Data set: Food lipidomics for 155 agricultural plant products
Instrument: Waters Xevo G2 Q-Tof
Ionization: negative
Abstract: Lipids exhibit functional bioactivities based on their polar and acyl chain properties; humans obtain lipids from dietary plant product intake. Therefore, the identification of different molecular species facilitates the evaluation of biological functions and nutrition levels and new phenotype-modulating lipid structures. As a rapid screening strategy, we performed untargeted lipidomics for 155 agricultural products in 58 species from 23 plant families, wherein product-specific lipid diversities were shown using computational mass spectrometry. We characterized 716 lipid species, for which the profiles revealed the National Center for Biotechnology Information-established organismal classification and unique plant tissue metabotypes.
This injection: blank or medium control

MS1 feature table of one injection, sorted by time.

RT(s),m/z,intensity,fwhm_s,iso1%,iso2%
45,132.865,3.7e2,1,-,-
45,144.880,1.7e2,2,-,-
45,155.039,8.8e1,1,-,-
46,341.047,1.6e2,6,-,-
46,195.809,2.7e2,3,-,-
46,221.841,2.2e2,2,-,-
47,149.915,1.6e2,2,-,-
47,221.846,3.4e2,2,-,-
47,124.893,6.9e1,2,-,-
47,178.977,3.2e2,2,-,-
47,195.907,3.1e2,7,-,-
47,170.881,2.3e2,1,-,-
47,141.873,3.1e2,2,-,-
48,182.838,1.7e2,1,-,-
48,146.966,6.5e1,2,-,-
48,320.718,3.2e2,3,-,-
48,197.810,2.4e2,2,-,-
49,243.901,2.3e2,2,-,-
49,182.923,2.0e2,3,-,-
49,142.881,2.0e2,2,-,-
49,130.040,1.5e2,2,-,-
50,214.881,3.8e2,3,-,-
50,195.905,2.4e2,2,-,-
50,146.962,2.5e2,1,-,-
50,136.863,1.6e2,4,-,-
50,241.897,1.6e2,4,-,-
50,132.869,3.9e2,2,-,-
50,180.924,3.4e2,2,-,-
51,216.876,2.0e2,2,-,-
52,144.878,2.2e2,2,-,-
52,182.835,1.5e2,2,-,-
52,241.902,2.1e2,1,-,-
52,144.883,2.0e2,4,-,-
52,137.011,1.9e2,2,-,-
52,122.894,2.3e2,2,-,-
52,216.880,1.5e2,2,-,-
53,143.864,3.9e2,6,-,-
53,182.924,2.6e2,3,-,-
53,122.031,3.8e2,1,-,-
53,142.042,7.9e1,3,-,-
53,184.951,1.5e2,2,-,-
53,318.714,9.6e1,2,-,-
54,160.842,3.8e2,2,-,-
54,120.052,1.3e2,3,-,-
54,102.953,1.1e2,2,-,-
54,278.737,9.7e1,2,-,-
54,132.867,4.0e2,6,-,-
54,122.890,1.6e2,2,-,-
54,195.906,1.0e2,2,-,-
54,162.840,4.0e2,4,-,-
55,299.004,1.7e2,3,-,-
55,320.716,2.6e2,3,-,-
55,216.876,1.8e2,3,-,-
55,146.939,2.5e2,2,-,-
55,195.813,2.2e2,2,-,-
56,318.710,1.1e2,2,-,-
56,102.947,2.4e2,2,-,-
56,180.926,3.0e2,3,-,-
56,182.924,2.6e2,1,-,-
56,197.810,1.9e2,3,-,-
56,182.843,8.9e1,2,-,-
57,144.884,1.6e2,2,-,-
57,170.889,3.1e2,2,-,-
57,324.713,1.7e2,4,-,-
57,243.904,1.5e2,3,-,-
57,261.893,9.3e1,2,-,-
57,214.877,3.5e2,3,-,-
58,130.040,1.7e2,3,-,-
58,299.001,1.2e2,2,-,-
58,146.877,1.2e2,4,-,-
58,322.715,2.9e2,2,-,-
58,178.976,1.9e2,2,-,-
58,122.896,3.2e2,4,-,-
58,136.863,1.8e2,2,-,-
59,144.881,2.4e2,2,-,-
59,320.719,2.2e2,2,-,-
59,197.814,9.2e1,4,-,-
59,136.052,6.9e1,2,-,-
59,191.020,1.7e2,3,-,-
59,341.043,1.6e2,2,-,-
59,216.876,2.4e2,2,-,-
59,206.972,1.3e2,4,-,-
59,165.889,6.5e1,2,-,-
60,257.813,9.7e1,2,-,-
60,149.910,2.2e2,3,-,-
61,219.845,2.6e2,2,-,-
61,106.039,2.3e2,3,-,-
61,181.051,7.6e1,2,-,-
61,136.867,1.4e2,3,-,-
61,124.888,2.5e2,2,-,-
62,134.864,2.9e2,3,-,-
62,341.051,2.2e2,2,-,-
62,195.902,2.0e2,2,-,-
62,243.902,1.8e2,4,-,-
62,221.844,3.4e2,2,-,-
62,141.021,1.3e2,2,-,-
62,241.904,9.5e1,2,-,-
62,180.922,3.8e2,3,-,-
62,295.049,2.1e2,2,-,-
62,121.044,1.5e2,4,-,-
63,122.893,2.8e2,2,-,-
63,182.955,2.1e2,2,-,-
63,324.711,1.6e2,3,-,-
63,137.006,1.5e2,2,-,-
63,132.864,1.9e2,2,-,-
63,134.037,1.3e2,4,-,-
64,322.715,2.9e2,3,-,-
64,144.883,2.6e2,2,-,-
64,146.965,1.2e2,2,-,-
65,195.904,3.1e2,4,-,-
65,195.812,1.9e2,5,-,-
65,134.858,1.5e2,3,-,-
65,170.884,3.8e2,1,-,-
65,132.872,2.2e2,2,-,-
65,299.215,6.2e1,3,-,-
66,197.805,1.2e2,4,-,-
66,106.035,1.1e2,3,-,-
66,191.850,9.9e1,3,-,-
66,243.898,3.2e2,1,-,-
66,318.718,1.7e2,2,-,-
66,216.876,2.9e2,3,-,-
67,146.935,1.9e2,2,-,-
67,142.884,1.3e2,5,-,-
67,134.867,2.4e2,4,-,-
68,219.848,3.3e2,4,-,-
68,164.841,1.1e2,2,-,-
68,324.710,3.1e2,3,-,-
68,121.041,3.5e2,2,-,-
68,107.025,1.8e2,2,-,-
68,299.197,1.1e2,2,-,-
68,324.717,1.1e2,2,-,-
69,166.895,2.2e2,2,-,-
69,124.890,1.3e2,2,-,-
69,303.940,3.5e2,1,-,-
69,146.939,3.5e2,2,-,-
69,136.053,8.4e1,2,-,-
69,180.922,3.1e2,1,-,-
69,164.835,1.7e2,5,-,-
69,309.181,1.6e2,1,-,-
69,182.957,1.8e2,1,-,-
70,195.815,3.0e2,1,-,-
70,134.865,2.5e2,3,-,-
70,132.868,2.2e2,2,-,-
70,102.950,9.6e1,3,-,-
70,206.972,2.8e2,5,-,-
70,243.899,2.5e2,3,-,-
71,141.022,2.0e2,4,-,-
71,320.716,3.6e2,2,-,-
71,195.811,1.8e2,1,-,-
71,132.872,1.7e2,2,-,-
71,164.843,9.6e1,2,-,-
71,143.862,3.7e2,3,-,-
71,170.886,2.8e2,1,-,-
71,136.863,1.8e2,3,-,-
72,134.863,2.4e2,3,-,-
72,122.892,2.1e2,2,-,-
72,132.868,2.0e2,2,-,-
72,199.804,1.2e2,4,-,-
72,184.946,1.1e2,2,-,-
72,160.840,3.6e2,1,-,-
72,123.057,6.9e1,3,-,-
73,106.038,1.2e2,2,-,-
73,216.875,2.8e2,2,-,-
73,121.043,2.6e2,4,-,-
73,191.020,2.0e2,3,-,-
73,137.007,1.8e2,2,-,-
73,195.815,1.4e2,4,-,-
73,214.875,3.2e2,3,-,-
73,164.835,2.4e2,4,-,-
73,241.901,1.9e2,3,-,-
73,111.007,1.0e2,4,-,-
73,160.050,8.6e1,3,-,-
74,263.892,1.0e2,2,-,-
74,121.043,2.6e2,4,-,-
74,180.924,1.7e2,2,-,-
74,197.806,2.9e2,3,-,-
74,341.041,2.3e2,2,-,-
75,178.977,2.9e2,2,-,-
75,124.892,1.6e2,1,-,-
75,124.053,1.5e2,2,-,-
75,210.952,3.2e2,3,-,-
75,141.022,2.0e2,2,-,-
76,160.844,3.6e2,2,-,-
76,134.035,1.9e2,2,-,-
76,106.042,3.3e2,2,-,-
76,180.928,1.9e2,2,-,-
76,149.912,1.4e2,4,-,-
76,197.813,2.0e2,4,-,-
76,182.919,1.1e2,2,-,-
76,324.718,2.9e2,2,-,-
77,122.895,3.4e2,3,-,-
77,102.948,2.3e2,4,-,-
77,144.883,2.7e2,1,-,-
77,195.906,2.6e2,4,-,-
77,295.039,1.3e2,3,-,-
77,311.165,2.5e2,3,-,-
77,261.891,1.8e2,2,-,-
78,148.054,3.9e2,2,-,-
78,134.868,2.7e2,2,-,-
78,178.980,1.7e2,3,-,-
